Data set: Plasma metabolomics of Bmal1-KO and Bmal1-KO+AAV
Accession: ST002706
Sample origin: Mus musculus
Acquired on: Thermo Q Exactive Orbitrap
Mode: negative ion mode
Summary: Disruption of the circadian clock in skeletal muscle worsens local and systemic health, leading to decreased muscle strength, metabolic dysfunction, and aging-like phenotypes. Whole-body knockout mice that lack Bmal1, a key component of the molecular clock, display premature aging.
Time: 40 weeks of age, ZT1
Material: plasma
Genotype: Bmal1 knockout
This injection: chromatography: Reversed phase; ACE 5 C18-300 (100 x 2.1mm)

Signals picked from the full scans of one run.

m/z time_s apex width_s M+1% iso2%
176.993 73 3.5e5 3 - -
187.035 73 1.1e5 3 - -
102.956 73 7.6e5 10 - -
236.059 73 1.7e5 3 - -
180.973 73 1.4e5 5 - -
258.109 73 1.4e5 3 - -
178.990 73 1.3e5 2 - -
190.035 74 6.3e5 4 - -
187.022 74 2.4e5 3 - -
88.040 74 9.9e4 1 - -
385.136 74 2.5e5 5 - -
168.963 74 2.0e5 3 - -
171.041 74 1.9e5 3 - -
205.035 74 2.0e5 5 - -
411.032 74 9.5e4 4 - -
174.956 74 2.3e5 3 - -
257.077 74 2.2e5 3 11 -
189.004 74 1.1e5 5 - -
333.094 74 1.0e5 3 - -
128.959 75 3.1e5 9 - -
164.927 75 1.1e5 6 - -
297.119 75 1.2e5 2 - -
343.125 75 1.2e5 3 21 -
178.977 75 1.0e5 3 - -
252.018 75 1.9e5 3 - -
169.061 75 1.5e5 3 - -
172.985 75 3.0e5 2 - -
307.060 75 1.0e5 2 - -
158.015 75 9.5e4 3 - -
162.957 76 5.6e5 2 - -
258.996 76 1.4e5 1 - -
164.954 76 2.3e5 1 - -
353.010 76 2.3e5 6 - -
174.088 76 1.7e5 2 - -
173.994 76 1.6e5 2 - -
161.009 76 1.2e5 2 - -
190.017 76 9.5e4 3 - -
117.019 76 3.5e5 4 - -
387.150 76 1.1e5 1 - -
267.023 76 4.0e5 3 - -
